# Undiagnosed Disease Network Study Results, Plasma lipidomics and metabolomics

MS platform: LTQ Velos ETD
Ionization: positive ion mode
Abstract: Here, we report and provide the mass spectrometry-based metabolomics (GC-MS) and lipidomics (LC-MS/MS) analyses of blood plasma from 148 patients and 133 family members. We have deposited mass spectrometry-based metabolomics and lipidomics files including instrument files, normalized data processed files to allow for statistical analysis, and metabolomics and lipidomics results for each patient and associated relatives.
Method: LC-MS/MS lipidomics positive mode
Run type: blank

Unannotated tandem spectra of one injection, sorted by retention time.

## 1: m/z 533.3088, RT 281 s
strong (>30%): 515.287 516.277 524.875 533.311
medium (5-30%): 343.136 403.202 435.149 445.271 456.298 457.251 473.317 475.377 489.405 498.288

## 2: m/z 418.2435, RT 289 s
strong (>30%): 401.263
medium (5-30%): 99.072 113.024 123.064 157.132 341.188 355.267 358.364 383.220 400.462
weak (<5%): 169.098 343.233 367.327 373.251

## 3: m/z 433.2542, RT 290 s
strong (>30%): 399.147 416.417 417.230
medium (5-30%): 97.105 99.047 113.007 115.068 123.054 141.135 156.996 169.093 304.165 374.192 415.390

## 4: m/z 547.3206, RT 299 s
strong (>30%): 417.247 529.413 530.335
medium (5-30%): 359.284 415.249 449.212 459.321 473.343 487.170 489.350 511.345 512.312 528.789 538.064

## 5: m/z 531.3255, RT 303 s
strong (>30%): 401.173 513.366 514.297
medium (5-30%): 341.255 399.286 443.340 454.387 471.299 473.345 485.430 487.231 495.244 496.358 512.580

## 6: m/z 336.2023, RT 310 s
strong (>30%): 318.229 319.247
medium (5-30%): 111.149 113.117 123.127 131.112 222.225 248.267 274.297 276.074 278.341 294.153 300.242 301.208

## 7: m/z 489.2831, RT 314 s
strong (>30%): 471.238 472.242 480.729
medium (5-30%): 357.200 359.183 389.263 391.193 401.265 415.365 429.213 431.249 443.327 453.204 454.287

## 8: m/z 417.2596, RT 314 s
strong (>30%): 401.212
medium (5-30%): 97.113 99.037 109.058 113.089 123.068 157.165 341.247 358.170 383.271 399.691 400.401
weak (<5%): 171.199 382.341

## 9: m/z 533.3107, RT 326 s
strong (>30%): 403.313 473.219 515.430 516.312 524.858
medium (5-30%): 343.312 419.327 445.414 474.853 475.462 487.422 497.443 498.327 514.769

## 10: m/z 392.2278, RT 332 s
strong (>30%): 357.223 374.284 375.211
medium (5-30%): 97.073 99.072 113.072 115.116 149.086 157.146 169.139 329.255 332.236 356.239 373.284

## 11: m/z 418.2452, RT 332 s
strong (>30%): 97.065 99.044 109.065 109.101 110.903 113.061 121.101 123.081 137.096 149.023 168.850 173.152 360.836 401.307

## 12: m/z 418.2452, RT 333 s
strong (>30%): 401.354 402.249
medium (5-30%): 123.149 275.285 319.159 331.398 359.223 361.343 363.321 373.290 375.417 377.239 383.217 384.276

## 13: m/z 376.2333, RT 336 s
strong (>30%): 99.026 157.041 341.156 358.432 359.191
medium (5-30%): 97.064 111.088 113.045 115.065 123.143 140.993 169.140 299.135 357.328

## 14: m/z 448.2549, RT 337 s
strong (>30%): 413.235 430.421 431.253
medium (5-30%): 99.061 113.104 115.039 123.120 157.064 169.209 204.087 318.206 371.209 403.351 429.309

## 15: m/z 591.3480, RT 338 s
strong (>30%): 573.399 574.459
medium (5-30%): 291.086 347.264 417.381 461.335 493.236 503.238 531.263 533.283 547.213 555.367 556.312 572.606

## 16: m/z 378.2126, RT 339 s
strong (>30%): 97.109 99.057 111.093 113.017 115.058 141.075 157.023 248.096 360.278 361.171
medium (5-30%): 123.159 318.117 343.298 359.226

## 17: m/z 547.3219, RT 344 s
strong (>30%): 529.360 530.314
medium (5-30%): 417.303 447.508 459.285 473.324 487.250 489.261 501.307 503.353 511.408 512.361 528.661 538.826

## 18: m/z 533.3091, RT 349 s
strong (>30%): 473.272 515.372 516.366 524.813
medium (5-30%): 255.150 403.241 445.378 456.262 471.423 475.367 489.505 497.319 498.314 514.480

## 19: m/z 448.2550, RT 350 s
strong (>30%): 169.127 413.259 430.500 431.277
medium (5-30%): 99.054 109.136 113.061 115.105 123.049 157.081 318.226 371.310 403.262 429.335

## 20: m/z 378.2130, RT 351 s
strong (>30%): 97.133 99.031 113.061 115.134 141.075 157.043 248.213 343.234 360.332 361.183
medium (5-30%): 109.115 111.071 123.149 142.105

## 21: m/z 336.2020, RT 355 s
strong (>30%): 318.219 319.196
medium (5-30%): 101.137 115.115 123.144 195.233 222.203 248.203 260.202 276.163 278.296 290.288 300.196 301.255

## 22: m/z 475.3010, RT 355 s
strong (>30%): 459.292
medium (5-30%): 113.069 123.070 157.013 346.319 399.292 419.311 420.296 441.342 457.391
weak (<5%): 303.199 416.350 425.297

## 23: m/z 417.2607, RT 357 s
strong (>30%): 383.238 401.253
medium (5-30%): 97.070 99.138 113.063 123.141 157.135 341.143 358.330 399.409 400.378
weak (<5%): 115.141 169.157 171.163

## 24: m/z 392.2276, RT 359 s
strong (>30%): 357.261 374.311 375.174
medium (5-30%): 97.083 99.095 113.017 115.022 123.064 149.100 157.150 262.129 329.254 341.145 356.306

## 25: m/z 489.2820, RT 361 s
strong (>30%): 471.354 472.292 480.859
medium (5-30%): 357.265 359.268 401.352 412.340 429.340 431.320 443.259 445.321 453.355 454.292 461.124

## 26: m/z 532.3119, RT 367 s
strong (>30%): 515.440 516.392 524.863
medium (5-30%): 403.226 433.395 445.375 459.353 473.330 475.307 487.426 489.421 497.339 498.337 514.559

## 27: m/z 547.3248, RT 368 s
strong (>30%): 529.402 530.375
medium (5-30%): 417.368 447.337 459.344 473.366 485.554 487.339 489.393 501.407 503.409 511.284 512.318 528.508

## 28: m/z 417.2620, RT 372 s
strong (>30%): 401.190
medium (5-30%): 97.116 99.062 113.065 123.039 157.073 341.173 358.231 382.462 383.224 399.230 400.271
weak (<5%): 111.037 169.144

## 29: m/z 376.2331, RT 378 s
strong (>30%): 99.043 157.045 341.288 359.177
medium (5-30%): 97.086 111.153 115.124 123.129 125.095 169.125 299.120 316.206 357.395 358.311

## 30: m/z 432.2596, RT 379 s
strong (>30%): 415.252
medium (5-30%): 355.186 397.198 414.498
weak (<5%): 97.133 99.105 111.022 113.056 123.091 157.095 302.184 312.370 381.279 413.318

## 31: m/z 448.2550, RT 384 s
strong (>30%): 169.085 318.215 413.209 430.465 431.278
medium (5-30%): 97.113 99.073 109.051 115.058 123.071 141.096 157.059 204.211 429.393

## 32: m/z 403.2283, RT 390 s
strong (>30%): 329.116 385.323
medium (5-30%): 273.200 283.302 284.298 343.236 361.308 384.414 386.351
weak (<5%): 255.176 269.032 345.247 357.340 368.257

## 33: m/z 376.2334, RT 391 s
strong (>30%): 99.038 157.060 341.187 359.189
medium (5-30%): 97.107 101.129 113.155 115.093 141.110 169.067 299.218 316.213 340.262 357.387

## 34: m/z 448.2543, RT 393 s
strong (>30%): 318.209 430.332 431.200
medium (5-30%): 97.108 99.093 113.094 115.027 123.062 157.131 169.086 371.239 413.250 429.321 439.793

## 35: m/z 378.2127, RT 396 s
strong (>30%): 99.067 111.149 113.062 115.072 141.166 157.066 248.207 343.297 360.268 361.296
medium (5-30%): 101.068 109.056 318.269 342.074

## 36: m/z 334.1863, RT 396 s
strong (>30%): 169.202 316.242 317.163
medium (5-30%): 111.125 113.115 115.134 149.129 155.199 157.171 167.126 171.168 257.208 274.263 299.214

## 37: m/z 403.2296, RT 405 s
strong (>30%): 329.121
medium (5-30%): 283.232 361.166 367.290 384.374 385.280 386.234
weak (<5%): 273.150 284.307 327.688 343.235

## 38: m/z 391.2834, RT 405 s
strong (>30%): 374.303 375.188 391.280
medium (5-30%): 97.089 98.947 113.119 115.156 149.098 157.172 280.150 332.186 346.359 357.233 373.406

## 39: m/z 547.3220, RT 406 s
strong (>30%): 529.377 530.342
medium (5-30%): 417.335 447.232 459.329 473.326 485.474 487.367 489.176 503.231 511.588 512.424 528.431 538.658

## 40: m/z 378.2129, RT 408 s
strong (>30%): 99.136 115.116 123.159 157.000 248.223 360.276 361.206
medium (5-30%): 111.150 113.138 141.155 142.105 155.145 318.183 343.228

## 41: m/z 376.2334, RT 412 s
strong (>30%): 99.012 157.042 341.154 358.314 359.180
medium (5-30%): 97.044 112.999 123.163 141.134 169.126 299.134 301.117 316.200 357.314

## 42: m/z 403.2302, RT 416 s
strong (>30%): 329.151
medium (5-30%): 273.010 283.288 361.243 385.295 386.211
weak (<5%): 343.052 357.237 367.366 384.376

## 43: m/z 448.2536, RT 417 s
strong (>30%): 318.227 413.215 430.447 431.224
medium (5-30%): 99.133 109.057 113.130 141.186 157.054 169.052 371.214 403.255 429.477 439.786

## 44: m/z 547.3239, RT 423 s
strong (>30%): 529.436 530.350
medium (5-30%): 417.325 459.289 485.378 487.208 489.406 501.269 511.425 512.326 528.727 538.899
weak (<5%): 503.440 538.013

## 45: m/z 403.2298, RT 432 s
strong (>30%): 283.271 329.141 385.260
medium (5-30%): 284.286 327.944 343.188 361.204 384.300 386.242
weak (<5%): 255.178 271.165 273.017 357.277 359.245

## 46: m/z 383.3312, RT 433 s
strong (>30%): 365.254
medium (5-30%): 123.064 137.093 157.161 163.128 237.161 247.291 253.131 295.153 323.174 325.086 337.292 341.158 347.259

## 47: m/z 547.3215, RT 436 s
strong (>30%): 529.461 530.430
medium (5-30%): 417.256 459.332 485.501 487.346 489.413 503.395 511.451 512.373 528.561 538.336
weak (<5%): 433.331 501.404

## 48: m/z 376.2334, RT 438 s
strong (>30%): 99.080 157.039 341.202 358.383 359.183
medium (5-30%): 97.070 111.078 115.012 123.096 169.086 258.246 299.201 316.191 357.431

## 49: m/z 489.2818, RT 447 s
strong (>30%): 471.315 472.281 480.830
medium (5-30%): 359.293 389.261 401.294 413.185 415.344 429.076 431.366 433.235 443.412 453.292 454.308

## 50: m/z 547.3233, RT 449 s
strong (>30%): 529.460 530.362
medium (5-30%): 417.334 447.208 459.304 485.461 487.285 489.423 501.285 503.082 511.561 512.481 528.678
weak (<5%): 538.256

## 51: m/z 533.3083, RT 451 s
strong (>30%): 515.287 516.209 524.874
medium (5-30%): 343.211 345.380 403.250 433.225 445.275 473.421 475.322 487.421 489.237 497.459 498.257

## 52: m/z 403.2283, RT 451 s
strong (>30%): 283.264
medium (5-30%): 284.267 384.228

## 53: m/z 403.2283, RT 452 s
strong (>30%): 283.280 329.064 385.308
medium (5-30%): 273.145 284.252 343.078 361.166 367.238 384.432 386.239
weak (<5%): 255.077 271.101 345.232 357.297

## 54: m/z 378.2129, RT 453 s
strong (>30%): 97.124 99.122 115.145 157.011 360.296 361.264 378.212
medium (5-30%): 101.136 113.110 123.147 195.153 248.109 318.179 343.319

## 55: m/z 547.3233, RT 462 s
strong (>30%): 529.296 530.363
medium (5-30%): 417.234 459.352 485.452 487.401 489.141 501.265 503.318 511.581 512.322 538.533
weak (<5%): 433.301 447.383

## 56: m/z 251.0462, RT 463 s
strong (>30%): 209.102 233.140
medium (5-30%): 117.060 123.065 163.141 175.084 191.110 193.066 205.111 215.111 223.230
weak (<5%): 109.092 173.117 195.146

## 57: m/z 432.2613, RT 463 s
strong (>30%): 415.348 416.254
medium (5-30%): 275.222 303.232 323.009 345.195 373.219 375.342 387.289 389.267 397.406 398.250 414.495 424.874

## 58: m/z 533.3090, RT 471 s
strong (>30%): 515.381 516.353 524.858
medium (5-30%): 343.226 403.289 445.362 471.512 473.253 475.331 487.455 497.274 498.371 521.900 527.851

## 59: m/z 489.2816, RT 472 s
strong (>30%): 471.227 472.207 480.787
medium (5-30%): 255.138 283.138 331.170 359.191 387.301 401.315 429.361 431.227 445.306 453.346 454.333

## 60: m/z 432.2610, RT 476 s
strong (>30%): 415.341 416.256
medium (5-30%): 123.148 322.999 333.269 345.230 373.179 375.299 387.446 389.245 391.323 397.371 398.188 424.903
